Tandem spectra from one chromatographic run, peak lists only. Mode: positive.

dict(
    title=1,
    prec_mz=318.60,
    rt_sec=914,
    mzs=[311.159, 310.167, 310.154, 292.142, 212.117, 195.087, 134.060, 134.057, 119.062, 119.058],
    intensities=[265, 271, 999, 258, 611, 108, 228, 236, 217, 295]
)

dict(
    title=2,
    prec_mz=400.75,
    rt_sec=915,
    mzs=[394.164, 389.191, 389.177, 388.203, 388.181, 371.189, 371.180, 273.122, 121.062, 109.064],
    intensities=[453, 474, 487, 442, 999, 524, 455, 639, 451, 524]
)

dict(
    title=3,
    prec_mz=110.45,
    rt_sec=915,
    mzs=[91.054, 81.937, 77.037, 72.936, 59.073, 59.071, 58.064, 57.934, 56.941, 55.934],
    intensities=[162, 799, 266, 363, 255, 280, 953, 201, 167, 999]
)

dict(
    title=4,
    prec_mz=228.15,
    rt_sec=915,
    mzs=[204.079, 131.084, 129.067, 128.061, 119.082, 105.069, 105.066, 93.067, 91.052, 55.052],
    intensities=[665, 633, 601, 547, 715, 933, 851, 819, 999, 648]
)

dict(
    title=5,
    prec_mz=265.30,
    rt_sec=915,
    mzs=[257.127, 223.084, 157.103, 157.097, 145.098, 143.082, 131.082, 129.070, 119.085, 105.066],
    intensities=[736, 694, 696, 885, 768, 792, 729, 788, 949, 999]
)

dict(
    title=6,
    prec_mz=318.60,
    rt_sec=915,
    mzs=[311.156, 311.151, 310.154, 292.145, 213.120, 212.117, 195.091, 134.062, 134.058, 119.058],
    intensities=[318, 239, 999, 263, 129, 682, 107, 212, 279, 300]
)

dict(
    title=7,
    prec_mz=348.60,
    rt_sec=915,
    mzs=[345.215, 345.197, 345.186, 345.178, 343.173, 343.168, 343.162, 341.160, 341.147, 99.041],
    intensities=[637, 709, 829, 871, 617, 750, 612, 999, 843, 644]
)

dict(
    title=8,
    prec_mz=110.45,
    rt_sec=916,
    mzs=[91.054, 81.937, 79.053, 77.037, 72.936, 59.072, 58.064, 57.934, 56.941, 55.933],
    intensities=[179, 826, 128, 313, 409, 299, 999, 266, 219, 880]
)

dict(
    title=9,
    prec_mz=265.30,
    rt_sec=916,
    mzs=[261.159, 173.095, 145.099, 143.085, 143.082, 129.070, 119.084, 117.070, 105.069, 105.067],
    intensities=[999, 851, 654, 727, 937, 731, 755, 665, 962, 806]
)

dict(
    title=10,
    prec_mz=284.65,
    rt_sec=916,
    mzs=[173.095, 160.060, 160.055, 145.103, 135.081, 132.066, 132.062, 131.086, 119.082, 105.069],
    intensities=[509, 886, 545, 455, 438, 999, 902, 410, 515, 633]
)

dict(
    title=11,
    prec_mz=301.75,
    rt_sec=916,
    mzs=[292.147, 292.142, 213.122, 213.118, 212.117, 195.095, 195.091, 195.088, 134.058, 119.058],
    intensities=[327, 371, 112, 107, 999, 102, 100, 103, 315, 345]
)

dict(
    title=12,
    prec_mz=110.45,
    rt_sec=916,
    mzs=[91.054, 81.936, 77.037, 72.936, 62.928, 59.072, 58.064, 57.934, 56.941, 55.934],
    intensities=[157, 690, 226, 327, 123, 238, 999, 231, 162, 894]
)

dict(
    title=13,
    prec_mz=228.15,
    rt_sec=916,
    mzs=[131.086, 119.084, 107.082, 105.068, 105.065, 93.069, 91.052, 79.053, 77.036, 55.053],
    intensities=[478, 572, 459, 999, 624, 723, 929, 506, 523, 603]
)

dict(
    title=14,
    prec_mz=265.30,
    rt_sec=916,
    mzs=[185.099, 157.097, 143.087, 143.082, 142.075, 131.084, 129.067, 119.084, 105.069, 105.067],
    intensities=[622, 726, 672, 952, 750, 658, 853, 770, 779, 999]
)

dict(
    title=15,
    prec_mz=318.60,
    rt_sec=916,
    mzs=[311.164, 311.159, 311.151, 310.154, 292.142, 213.118, 212.117, 134.058, 119.059, 119.056],
    intensities=[172, 287, 225, 999, 287, 148, 691, 282, 292, 260]
)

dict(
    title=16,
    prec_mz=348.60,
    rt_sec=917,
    mzs=[345.207, 345.189, 345.184, 343.170, 341.171, 341.163, 341.158, 336.171, 266.126, 113.059],
    intensities=[585, 858, 925, 526, 557, 814, 999, 649, 542, 494]
)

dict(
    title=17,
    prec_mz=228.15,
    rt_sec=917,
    mzs=[131.084, 129.068, 128.061, 119.084, 105.068, 93.069, 91.054, 79.053, 71.058, 55.054],
    intensities=[492, 783, 529, 624, 999, 811, 923, 512, 574, 570]
)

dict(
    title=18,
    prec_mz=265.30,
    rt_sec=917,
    mzs=[169.099, 157.099, 145.101, 143.080, 131.081, 129.067, 117.066, 105.071, 105.068, 55.053],
    intensities=[582, 632, 608, 788, 601, 672, 591, 705, 999, 580]
)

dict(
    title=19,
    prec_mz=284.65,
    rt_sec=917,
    mzs=[160.059, 155.084, 143.082, 137.107, 133.099, 132.070, 132.063, 131.086, 119.084, 105.067],
    intensities=[839, 472, 411, 455, 444, 487, 999, 405, 592, 436]
)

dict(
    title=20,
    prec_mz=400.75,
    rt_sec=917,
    mzs=[387.186, 386.195, 386.189, 385.213, 385.202, 385.183, 375.143, 373.179, 373.174, 273.122],
    intensities=[804, 769, 999, 808, 942, 838, 790, 806, 773, 760]
)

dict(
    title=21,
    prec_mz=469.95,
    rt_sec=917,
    mzs=[467.259, 449.187, 443.182, 441.192, 439.195, 438.157, 438.148, 435.179, 404.181, 165.090],
    intensities=[811, 822, 999, 791, 988, 742, 761, 740, 852, 722]
)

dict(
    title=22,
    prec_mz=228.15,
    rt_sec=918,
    mzs=[131.084, 128.061, 119.084, 117.067, 105.068, 93.069, 91.052, 79.053, 71.060, 55.053],
    intensities=[557, 507, 682, 491, 999, 693, 904, 533, 511, 539]
)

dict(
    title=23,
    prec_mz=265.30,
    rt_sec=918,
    mzs=[185.093, 157.099, 156.075, 145.099, 143.085, 131.083, 129.067, 119.084, 105.068, 105.065],
    intensities=[665, 826, 702, 857, 774, 805, 806, 764, 999, 667]
)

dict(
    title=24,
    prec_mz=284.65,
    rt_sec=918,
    mzs=[160.059, 159.115, 149.094, 145.101, 143.082, 132.066, 132.063, 121.067, 119.082, 105.069],
    intensities=[802, 489, 447, 458, 639, 974, 999, 521, 638, 522]
)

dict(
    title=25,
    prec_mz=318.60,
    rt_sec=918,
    mzs=[311.159, 311.151, 310.152, 292.142, 292.138, 213.122, 212.117, 134.060, 134.057, 119.058],
    intensities=[283, 242, 999, 329, 245, 149, 785, 241, 274, 327]
)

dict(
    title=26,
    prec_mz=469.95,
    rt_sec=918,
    mzs=[453.185, 449.231, 449.145, 445.196, 443.217, 441.168, 439.192, 439.180, 439.168, 437.190],
    intensities=[582, 584, 643, 635, 620, 563, 999, 681, 618, 582]
)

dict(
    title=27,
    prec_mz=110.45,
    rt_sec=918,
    mzs=[91.052, 81.936, 77.037, 72.936, 59.072, 58.064, 57.933, 56.942, 56.940, 55.934],
    intensities=[193, 841, 295, 512, 349, 999, 266, 180, 168, 979]
)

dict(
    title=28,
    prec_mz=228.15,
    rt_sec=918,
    mzs=[129.070, 129.067, 119.084, 115.051, 105.069, 105.067, 93.068, 91.054, 77.037, 71.060],
    intensities=[458, 454, 657, 510, 819, 999, 571, 852, 493, 500]
)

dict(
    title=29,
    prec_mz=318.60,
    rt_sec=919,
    mzs=[311.157, 310.159, 310.154, 292.145, 292.140, 213.120, 213.116, 212.117, 134.058, 119.058],
    intensities=[246, 792, 999, 241, 223, 123, 101, 758, 238, 287]
)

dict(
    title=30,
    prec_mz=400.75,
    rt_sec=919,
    mzs=[395.166, 387.180, 386.217, 386.187, 385.213, 375.146, 210.088, 151.073, 142.157, 109.063],
    intensities=[464, 441, 542, 525, 803, 505, 598, 443, 999, 476]
)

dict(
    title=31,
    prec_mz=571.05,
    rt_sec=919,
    mzs=[558.168, 555.203, 545.190, 544.256, 537.201, 535.202, 533.222, 527.248, 521.218, 512.190],
    intensities=[739, 782, 754, 754, 999, 820, 702, 747, 746, 701]
)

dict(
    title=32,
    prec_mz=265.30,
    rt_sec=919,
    mzs=[257.123, 173.093, 162.065, 162.061, 156.075, 143.084, 143.080, 131.083, 119.084, 105.065],
    intensities=[675, 576, 999, 736, 851, 761, 562, 677, 616, 867]
)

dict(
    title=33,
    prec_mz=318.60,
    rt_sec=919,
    mzs=[311.159, 310.152, 292.143, 292.138, 213.122, 213.118, 212.117, 195.090, 134.060, 119.058],
    intensities=[320, 999, 328, 195, 134, 133, 787, 102, 224, 292]
)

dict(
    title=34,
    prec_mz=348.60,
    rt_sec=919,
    mzs=[345.186, 345.178, 343.165, 341.155, 331.163, 173.093, 145.099, 135.078, 121.059, 119.084],
    intensities=[865, 661, 817, 999, 656, 644, 705, 632, 657, 694]
)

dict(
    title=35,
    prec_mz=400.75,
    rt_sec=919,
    mzs=[388.176, 387.144, 385.211, 385.202, 381.102, 379.170, 377.169, 377.155, 210.086, 142.157],
    intensities=[512, 498, 572, 518, 542, 485, 482, 659, 515, 999]
)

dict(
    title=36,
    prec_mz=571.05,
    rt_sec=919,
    mzs=[543.231, 537.230, 533.242, 531.198, 528.174, 523.268, 523.210, 516.217, 515.168, 511.244],
    intensities=[939, 995, 854, 999, 992, 902, 835, 878, 906, 807]
)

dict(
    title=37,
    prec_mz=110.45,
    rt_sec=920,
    mzs=[91.052, 81.936, 77.036, 72.937, 65.037, 59.072, 58.064, 57.934, 56.940, 55.933],
    intensities=[205, 782, 203, 396, 155, 259, 999, 216, 191, 864]
)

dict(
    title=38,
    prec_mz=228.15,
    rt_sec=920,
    mzs=[131.084, 129.068, 129.065, 128.059, 119.084, 117.069, 105.068, 93.069, 91.055, 81.067],
    intensities=[635, 701, 577, 559, 769, 559, 999, 721, 892, 563]
)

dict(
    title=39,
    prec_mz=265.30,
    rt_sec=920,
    mzs=[173.093, 162.065, 162.061, 157.097, 156.080, 156.077, 143.085, 129.070, 119.084, 105.067],
    intensities=[667, 832, 901, 765, 805, 999, 742, 808, 738, 936]
)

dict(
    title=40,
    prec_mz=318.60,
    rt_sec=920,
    mzs=[311.159, 311.152, 310.154, 292.147, 292.143, 292.138, 213.118, 212.115, 134.058, 119.058],
    intensities=[254, 206, 999, 209, 246, 179, 138, 583, 282, 276]
)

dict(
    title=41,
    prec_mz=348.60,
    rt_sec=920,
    mzs=[345.189, 345.181, 341.153, 201.126, 199.108, 187.114, 137.058, 127.074, 127.071, 123.076],
    intensities=[935, 834, 882, 840, 793, 790, 778, 999, 846, 968]
)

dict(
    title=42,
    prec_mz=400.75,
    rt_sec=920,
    mzs=[399.159, 385.167, 380.160, 377.171, 142.162, 142.158, 142.155, 123.079, 109.064, 83.047],
    intensities=[480, 483, 472, 482, 472, 489, 696, 476, 515, 999]
)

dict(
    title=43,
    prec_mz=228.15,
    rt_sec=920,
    mzs=[145.098, 143.084, 131.083, 128.061, 117.069, 105.068, 93.068, 91.054, 91.051, 79.051],
    intensities=[695, 628, 607, 702, 573, 999, 615, 783, 883, 606]
)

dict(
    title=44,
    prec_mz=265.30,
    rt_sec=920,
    mzs=[157.103, 157.097, 156.075, 145.101, 143.084, 131.086, 131.083, 121.062, 119.085, 105.067],
    intensities=[611, 492, 575, 636, 691, 591, 555, 560, 947, 999]
)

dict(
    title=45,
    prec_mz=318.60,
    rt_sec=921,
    mzs=[311.154, 310.154, 310.150, 292.147, 292.143, 212.121, 212.115, 134.057, 119.059, 119.056],
    intensities=[241, 999, 808, 277, 378, 404, 723, 243, 262, 245]
)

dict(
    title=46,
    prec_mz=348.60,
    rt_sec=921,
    mzs=[345.184, 331.156, 173.095, 163.073, 159.080, 137.056, 135.078, 127.073, 109.063, 105.068],
    intensities=[719, 651, 803, 718, 676, 684, 665, 999, 695, 648]
)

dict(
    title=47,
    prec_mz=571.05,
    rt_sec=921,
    mzs=[563.208, 562.285, 542.237, 535.212, 520.206, 519.147, 513.204, 437.326, 158.116, 116.106],
    intensities=[232, 225, 240, 250, 249, 230, 270, 292, 999, 519]
)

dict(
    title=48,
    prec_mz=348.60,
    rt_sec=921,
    mzs=[345.181, 338.211, 163.073, 161.092, 135.079, 127.076, 123.077, 121.061, 119.081, 105.068],
    intensities=[999, 773, 817, 768, 938, 782, 840, 769, 793, 894]
)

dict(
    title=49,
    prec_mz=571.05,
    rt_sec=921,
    mzs=[533.264, 517.223, 515.200, 437.343, 437.331, 437.326, 437.320, 437.314, 158.116, 116.106],
    intensities=[91, 104, 90, 136, 199, 146, 107, 128, 999, 490]
)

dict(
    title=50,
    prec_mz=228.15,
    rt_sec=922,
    mzs=[131.084, 129.071, 129.068, 128.061, 119.084, 115.054, 105.068, 93.069, 91.055, 91.052],
    intensities=[860, 586, 687, 592, 706, 618, 999, 689, 811, 825]
)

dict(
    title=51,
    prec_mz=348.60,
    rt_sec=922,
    mzs=[345.186, 345.181, 227.107, 211.110, 199.110, 189.124, 137.056, 135.078, 109.064, 107.082],
    intensities=[999, 911, 752, 781, 968, 736, 984, 884, 866, 743]
)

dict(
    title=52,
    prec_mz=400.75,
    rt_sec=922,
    mzs=[158.116, 116.105, 116.076, 116.071, 116.068, 115.077, 115.074, 98.093, 83.049, 72.080],
    intensities=[558, 237, 70, 91, 77, 109, 126, 78, 999, 96]
)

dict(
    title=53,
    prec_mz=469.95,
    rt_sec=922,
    mzs=[461.243, 461.234, 453.183, 444.217, 444.205, 441.210, 441.198, 439.186, 426.206, 426.197],
    intensities=[628, 532, 652, 818, 999, 866, 520, 542, 823, 908]
)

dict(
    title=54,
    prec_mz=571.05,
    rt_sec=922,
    mzs=[535.218, 521.221, 437.334, 437.329, 437.323, 401.310, 189.166, 159.124, 158.114, 116.105],
    intensities=[68, 65, 132, 186, 182, 65, 97, 76, 999, 562]
)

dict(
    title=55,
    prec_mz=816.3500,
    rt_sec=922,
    mzs=[755.555, 754.540, 753.542, 752.529, 751.532, 750.531, 750.508, 595.451, 594.438, 158.114],
    intensities=[50, 92, 362, 999, 54, 51, 51, 55, 234, 64]
)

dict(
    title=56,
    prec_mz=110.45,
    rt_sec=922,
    mzs=[91.054, 86.059, 81.936, 77.037, 72.936, 59.072, 58.064, 57.934, 56.941, 55.933],
    intensities=[207, 342, 782, 225, 433, 328, 999, 255, 193, 943]
)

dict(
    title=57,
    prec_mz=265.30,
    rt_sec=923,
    mzs=[187.108, 182.046, 157.099, 157.096, 155.082, 145.099, 145.062, 131.084, 126.008, 105.067],
    intensities=[625, 684, 767, 782, 682, 768, 623, 624, 671, 999]
)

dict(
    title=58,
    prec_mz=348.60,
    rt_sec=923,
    mzs=[345.194, 345.184, 345.178, 243.103, 211.110, 201.090, 173.097, 119.082, 109.063, 107.082],
    intensities=[811, 989, 955, 885, 852, 830, 948, 952, 834, 999]
)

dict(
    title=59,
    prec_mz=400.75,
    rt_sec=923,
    mzs=[158.116, 116.105, 116.099, 116.073, 116.070, 115.075, 115.072, 98.095, 83.049, 72.080],
    intensities=[480, 158, 81, 58, 79, 109, 111, 84, 999, 85]
)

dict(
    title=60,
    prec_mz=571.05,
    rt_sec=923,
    mzs=[438.330, 437.337, 437.328, 401.304, 189.162, 159.117, 158.116, 116.108, 116.103, 116.068],
    intensities=[73, 115, 188, 72, 65, 80, 999, 342, 440, 75]
)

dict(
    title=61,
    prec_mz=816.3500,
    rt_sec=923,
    mzs=[755.547, 754.536, 753.534, 752.532, 751.524, 750.508, 595.441, 594.434, 576.435, 158.116],
    intensities=[44, 105, 336, 999, 47, 78, 91, 215, 44, 75]
)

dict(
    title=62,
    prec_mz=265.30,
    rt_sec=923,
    mzs=[182.050, 182.046, 173.095, 145.099, 143.084, 126.008, 125.014, 125.011, 119.084, 105.068],
    intensities=[999, 822, 696, 868, 835, 724, 617, 619, 727, 882]
)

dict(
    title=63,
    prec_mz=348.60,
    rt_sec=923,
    mzs=[346.183, 345.186, 345.181, 199.108, 173.095, 161.096, 145.101, 123.077, 109.063, 105.069],
    intensities=[683, 926, 941, 769, 894, 724, 727, 999, 793, 728]
)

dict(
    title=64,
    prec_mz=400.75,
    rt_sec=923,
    mzs=[158.116, 127.073, 116.105, 116.089, 116.076, 116.070, 115.074, 98.096, 83.049, 72.080],
    intensities=[507, 61, 257, 59, 56, 76, 161, 70, 999, 95]
)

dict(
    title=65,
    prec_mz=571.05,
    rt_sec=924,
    mzs=[519.191, 518.177, 514.229, 437.328, 437.323, 437.317, 158.116, 116.111, 116.105, 116.100],
    intensities=[80, 104, 100, 145, 181, 100, 999, 173, 484, 190]
)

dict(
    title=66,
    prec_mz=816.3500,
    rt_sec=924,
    mzs=[754.544, 754.529, 753.526, 752.532, 750.512, 701.394, 595.430, 594.434, 576.428, 158.118],
    intensities=[97, 82, 311, 999, 64, 113, 78, 234, 72, 73]
)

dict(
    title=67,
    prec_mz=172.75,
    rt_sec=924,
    mzs=[144.043, 128.061, 115.053, 105.068, 100.110, 91.051, 86.059, 83.085, 77.037, 55.053],
    intensities=[180, 105, 150, 126, 155, 243, 225, 426, 130, 999]
)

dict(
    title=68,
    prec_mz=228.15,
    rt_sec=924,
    mzs=[145.099, 143.085, 131.084, 129.067, 119.082, 105.068, 93.069, 91.055, 91.052, 79.053],
    intensities=[638, 597, 541, 553, 675, 999, 587, 814, 807, 577]
)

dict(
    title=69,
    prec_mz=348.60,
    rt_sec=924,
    mzs=[345.184, 345.176, 291.052, 215.109, 183.116, 133.098, 119.084, 105.068, 89.059, 89.057],
    intensities=[761, 823, 691, 765, 686, 689, 705, 666, 999, 771]
)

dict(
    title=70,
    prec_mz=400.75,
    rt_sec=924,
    mzs=[158.116, 127.074, 116.105, 116.073, 116.070, 115.074, 98.095, 83.047, 72.080, 72.077],
    intensities=[553, 80, 301, 81, 87, 144, 87, 999, 104, 99]
)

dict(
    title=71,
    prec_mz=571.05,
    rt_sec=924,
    mzs=[569.315, 563.211, 558.241, 531.227, 523.227, 513.192, 437.337, 437.332, 158.116, 116.106],
    intensities=[142, 140, 156, 147, 144, 144, 178, 204, 999, 620]
)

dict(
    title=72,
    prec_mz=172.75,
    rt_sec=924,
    mzs=[115.053, 105.068, 100.113, 100.110, 91.052, 86.059, 83.085, 77.037, 65.037, 55.053],
    intensities=[127, 139, 150, 177, 177, 249, 486, 150, 109, 999]
)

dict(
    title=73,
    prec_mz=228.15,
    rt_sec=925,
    mzs=[145.098, 131.084, 129.067, 128.061, 119.084, 105.068, 93.068, 91.052, 79.053, 77.037],
    intensities=[716, 799, 755, 644, 922, 999, 691, 855, 634, 628]
)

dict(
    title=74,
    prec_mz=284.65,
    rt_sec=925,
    mzs=[264.091, 181.075, 181.072, 181.068, 160.057, 135.049, 135.042, 132.063, 124.073, 107.047],
    intensities=[647, 980, 917, 688, 996, 530, 879, 999, 544, 552]
)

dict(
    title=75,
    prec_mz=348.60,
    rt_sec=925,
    mzs=[345.186, 173.095, 161.092, 147.078, 145.096, 133.086, 133.083, 126.086, 89.059, 89.057],
    intensities=[390, 367, 390, 363, 378, 535, 618, 362, 999, 833]
)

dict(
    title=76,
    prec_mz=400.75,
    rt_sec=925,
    mzs=[389.166, 385.202, 158.114, 116.105, 116.070, 116.067, 115.074, 107.082, 83.049, 72.080],
    intensities=[140, 158, 661, 419, 189, 198, 165, 147, 999, 136]
)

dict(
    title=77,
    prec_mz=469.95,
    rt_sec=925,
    mzs=[453.174, 449.157, 447.154, 441.195, 440.190, 177.109, 133.088, 133.083, 89.059, 89.057],
    intensities=[522, 526, 637, 543, 512, 525, 624, 999, 603, 742]
)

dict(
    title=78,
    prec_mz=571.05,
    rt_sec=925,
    mzs=[569.321, 569.308, 557.230, 537.243, 531.214, 527.139, 525.290, 158.120, 158.114, 116.106],
    intensities=[438, 410, 352, 393, 349, 358, 361, 777, 999, 553]
)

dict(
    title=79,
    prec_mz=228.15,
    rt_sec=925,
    mzs=[145.098, 143.080, 131.084, 130.064, 129.067, 128.059, 119.084, 105.067, 93.066, 91.054],
    intensities=[552, 595, 666, 605, 546, 649, 687, 999, 559, 958]
)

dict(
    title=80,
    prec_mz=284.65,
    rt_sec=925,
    mzs=[264.094, 264.089, 264.085, 181.072, 160.057, 135.044, 135.040, 132.063, 124.074, 107.047],
    intensities=[916, 859, 777, 999, 848, 728, 768, 972, 646, 593]
)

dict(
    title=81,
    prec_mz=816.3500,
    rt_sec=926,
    mzs=[752.529, 717.387, 717.368, 703.385, 702.392, 701.387, 696.440, 679.414, 177.111, 133.087],
    intensities=[131, 113, 181, 109, 398, 999, 167, 127, 127, 214]
)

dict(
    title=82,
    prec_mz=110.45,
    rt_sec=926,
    mzs=[86.059, 81.936, 77.037, 72.937, 72.935, 59.072, 58.064, 57.934, 56.941, 55.933],
    intensities=[200, 774, 261, 351, 334, 335, 999, 223, 194, 918]
)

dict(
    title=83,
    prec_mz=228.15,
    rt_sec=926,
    mzs=[145.099, 143.082, 130.064, 129.067, 121.061, 119.086, 119.082, 105.069, 93.068, 91.054],
    intensities=[663, 529, 532, 696, 543, 575, 550, 999, 531, 878]
)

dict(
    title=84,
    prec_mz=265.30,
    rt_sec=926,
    mzs=[259.207, 258.207, 199.188, 198.184, 182.050, 134.044, 125.013, 105.068, 95.084, 69.069],
    intensities=[113, 677, 140, 999, 592, 104, 130, 71, 96, 68]
)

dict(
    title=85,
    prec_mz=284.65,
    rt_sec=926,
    mzs=[282.104, 282.097, 264.089, 182.048, 160.059, 135.040, 132.063, 124.073, 107.047, 105.068],
    intensities=[559, 717, 958, 445, 999, 438, 887, 437, 544, 497]
)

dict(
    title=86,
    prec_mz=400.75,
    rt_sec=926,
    mzs=[389.119, 383.147, 377.161, 374.203, 373.169, 191.067, 158.120, 158.114, 83.049, 83.046],
    intensities=[413, 443, 459, 470, 405, 460, 425, 466, 769, 999]
)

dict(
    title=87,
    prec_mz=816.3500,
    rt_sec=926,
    mzs=[717.376, 702.399, 702.388, 702.380, 701.395, 701.380, 696.444, 696.433, 696.425, 133.085],
    intensities=[159, 270, 268, 302, 999, 670, 188, 186, 154, 165]
)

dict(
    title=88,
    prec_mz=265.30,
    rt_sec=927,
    mzs=[259.214, 259.209, 259.205, 258.204, 199.186, 198.184, 182.048, 134.047, 125.014, 95.084],
    intensities=[60, 87, 61, 665, 110, 999, 313, 61, 75, 63]
)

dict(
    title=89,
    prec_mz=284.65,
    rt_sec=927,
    mzs=[282.102, 282.092, 264.087, 160.059, 132.067, 132.062, 131.084, 121.061, 107.046, 105.067],
    intensities=[527, 498, 649, 762, 682, 999, 549, 428, 461, 405]
)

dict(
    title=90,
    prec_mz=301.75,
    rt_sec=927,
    mzs=[229.085, 211.112, 203.078, 157.099, 149.092, 147.078, 145.098, 129.067, 119.084, 105.071],
    intensities=[609, 607, 666, 694, 630, 593, 999, 679, 828, 886]
)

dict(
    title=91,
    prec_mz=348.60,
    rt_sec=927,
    mzs=[338.157, 338.149, 338.141, 197.095, 151.072, 147.080, 121.064, 119.084, 107.087, 89.058],
    intensities=[592, 805, 640, 524, 709, 589, 701, 686, 567, 999]
)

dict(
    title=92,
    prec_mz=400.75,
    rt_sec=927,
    mzs=[389.125, 375.181, 374.184, 273.125, 273.118, 216.144, 161.092, 107.082, 83.049, 83.045],
    intensities=[537, 609, 541, 646, 553, 517, 578, 547, 999, 585]
)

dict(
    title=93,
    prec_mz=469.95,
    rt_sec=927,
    mzs=[465.265, 451.195, 447.154, 445.212, 444.181, 442.157, 437.202, 433.269, 433.263, 133.082],
    intensities=[584, 552, 523, 620, 525, 519, 527, 604, 999, 523]
)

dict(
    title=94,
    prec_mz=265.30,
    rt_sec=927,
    mzs=[259.207, 258.204, 199.188, 199.184, 198.184, 182.048, 125.013, 95.083, 81.069, 69.069],
    intensities=[62, 662, 107, 81, 999, 175, 59, 49, 44, 61]
)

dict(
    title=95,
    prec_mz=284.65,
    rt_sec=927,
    mzs=[282.099, 264.089, 160.059, 145.099, 143.082, 132.067, 132.063, 119.087, 107.087, 105.067],
    intensities=[411, 591, 751, 396, 411, 902, 999, 380, 388, 483]
)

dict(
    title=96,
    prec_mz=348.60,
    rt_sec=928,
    mzs=[345.176, 340.153, 338.159, 338.151, 338.146, 338.136, 169.097, 157.099, 151.072, 147.078],
    intensities=[605, 510, 511, 970, 999, 856, 513, 568, 596, 571]
)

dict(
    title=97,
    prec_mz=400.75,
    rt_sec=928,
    mzs=[392.138, 385.175, 384.145, 379.173, 379.137, 375.178, 373.201, 373.158, 273.120, 83.049],
    intensities=[568, 696, 599, 552, 746, 602, 563, 571, 566, 999]
)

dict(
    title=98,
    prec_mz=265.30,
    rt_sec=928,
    mzs=[259.211, 259.207, 259.202, 258.204, 199.190, 199.184, 198.182, 182.050, 143.084, 81.069],
    intensities=[85, 65, 64, 660, 97, 118, 999, 112, 69, 91]
)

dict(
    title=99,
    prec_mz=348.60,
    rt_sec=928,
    mzs=[338.157, 338.146, 338.141, 338.131, 297.087, 175.075, 151.070, 121.062, 109.061, 105.068],
    intensities=[516, 892, 999, 511, 414, 437, 623, 416, 473, 437]
)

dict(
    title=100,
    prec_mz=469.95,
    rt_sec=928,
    mzs=[466.195, 457.262, 455.208, 453.192, 449.178, 441.230, 440.172, 439.163, 165.090, 165.087],
    intensities=[619, 999, 576, 614, 586, 751, 559, 664, 719, 705]
)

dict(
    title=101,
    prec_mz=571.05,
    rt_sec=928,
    mzs=[568.310, 568.304, 568.294, 568.287, 567.320, 567.313, 567.290, 567.283, 527.300, 527.294],
    intensities=[260, 253, 241, 253, 257, 439, 999, 606, 219, 257]
)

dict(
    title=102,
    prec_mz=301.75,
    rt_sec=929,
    mzs=[261.109, 261.102, 261.098, 248.166, 248.157, 161.092, 145.099, 110.057, 109.061, 107.087],
    intensities=[877, 999, 960, 693, 779, 495, 596, 511, 583, 545]
)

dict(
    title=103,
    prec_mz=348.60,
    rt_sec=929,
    mzs=[343.152, 339.149, 338.149, 338.139, 227.105, 203.102, 135.080, 121.062, 119.082, 109.063],
    intensities=[572, 509, 768, 999, 642, 521, 494, 616, 499, 751]
)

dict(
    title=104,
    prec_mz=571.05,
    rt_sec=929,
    mzs=[568.304, 568.284, 567.310, 567.297, 567.273, 527.300, 527.294, 133.085, 133.082, 89.057],
    intensities=[342, 261, 648, 999, 318, 319, 321, 333, 421, 238]
)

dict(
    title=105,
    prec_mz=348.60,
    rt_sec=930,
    mzs=[343.157, 338.151, 338.141, 338.136, 227.103, 213.092, 199.110, 189.091, 161.096, 107.082],
    intensities=[848, 696, 967, 999, 738, 694, 718, 810, 762, 799]
)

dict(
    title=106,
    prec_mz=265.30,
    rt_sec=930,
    mzs=[258.202, 257.120, 198.184, 198.178, 157.097, 145.099, 145.096, 143.084, 119.084, 105.068],
    intensities=[560, 535, 999, 746, 715, 523, 515, 627, 515, 689]
)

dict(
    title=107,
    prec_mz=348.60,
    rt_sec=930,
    mzs=[345.184, 343.170, 338.131, 199.110, 161.094, 147.081, 135.078, 121.064, 109.064, 109.060],
    intensities=[986, 885, 932, 945, 904, 893, 967, 996, 999, 914]
)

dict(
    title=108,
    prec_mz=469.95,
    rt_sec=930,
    mzs=[460.197, 450.154, 449.202, 449.187, 449.172, 444.175, 441.195, 439.186, 436.164, 136.062],
    intensities=[617, 554, 629, 608, 600, 533, 577, 552, 545, 999]
)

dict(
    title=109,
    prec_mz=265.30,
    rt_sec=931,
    mzs=[257.132, 198.184, 198.180, 175.114, 173.093, 143.085, 131.084, 129.068, 119.084, 105.068],
    intensities=[668, 673, 590, 592, 570, 595, 918, 614, 727, 999]
)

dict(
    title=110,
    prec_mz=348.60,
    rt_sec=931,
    mzs=[345.184, 239.105, 189.089, 173.091, 157.097, 147.078, 137.056, 135.079, 109.061, 107.084],
    intensities=[825, 750, 999, 793, 903, 835, 759, 788, 776, 743]
)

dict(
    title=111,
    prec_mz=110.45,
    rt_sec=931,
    mzs=[91.054, 81.936, 77.037, 72.936, 59.072, 59.070, 58.064, 57.934, 56.941, 55.934],
    intensities=[143, 860, 195, 362, 296, 217, 999, 195, 173, 908]
)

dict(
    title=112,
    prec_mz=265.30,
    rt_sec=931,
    mzs=[159.078, 157.101, 147.081, 145.099, 143.084, 143.080, 128.056, 119.084, 105.067, 91.054],
    intensities=[863, 753, 775, 825, 902, 760, 762, 791, 999, 740]
)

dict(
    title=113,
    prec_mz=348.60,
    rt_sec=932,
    mzs=[345.184, 345.173, 343.150, 187.112, 157.101, 149.094, 135.079, 109.063, 107.082, 105.068],
    intensities=[902, 999, 749, 730, 888, 902, 768, 890, 733, 827]
)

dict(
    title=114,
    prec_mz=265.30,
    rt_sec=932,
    mzs=[250.058, 157.101, 145.101, 143.084, 143.080, 131.084, 129.068, 121.065, 107.085, 105.068],
    intensities=[887, 910, 711, 975, 721, 999, 695, 789, 711, 797]
)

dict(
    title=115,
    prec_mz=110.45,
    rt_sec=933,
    mzs=[91.052, 81.936, 77.037, 72.936, 59.072, 59.070, 58.064, 57.934, 56.941, 55.934],
    intensities=[147, 778, 208, 378, 306, 188, 999, 204, 168, 885]
)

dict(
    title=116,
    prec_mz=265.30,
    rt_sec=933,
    mzs=[261.157, 250.065, 250.060, 250.056, 157.097, 145.098, 143.085, 143.082, 131.083, 105.068],
    intensities=[551, 615, 625, 671, 710, 576, 552, 855, 568, 999]
)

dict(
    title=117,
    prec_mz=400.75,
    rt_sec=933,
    mzs=[399.186, 389.191, 387.147, 383.141, 375.140, 373.163, 273.122, 273.115, 161.092, 149.094],
    intensities=[697, 655, 657, 642, 654, 706, 756, 999, 702, 659]
)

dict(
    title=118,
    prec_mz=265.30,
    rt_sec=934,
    mzs=[261.159, 260.105, 250.058, 173.093, 159.080, 157.099, 145.098, 143.084, 131.086, 105.068],
    intensities=[651, 754, 536, 635, 625, 585, 561, 757, 593, 999]
)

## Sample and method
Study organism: Water
Study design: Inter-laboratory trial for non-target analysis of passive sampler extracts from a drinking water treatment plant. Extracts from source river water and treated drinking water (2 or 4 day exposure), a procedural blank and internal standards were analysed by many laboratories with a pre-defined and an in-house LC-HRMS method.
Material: river water passive sampler extract
Method: in-house method, reversed-phase LC-HRMS
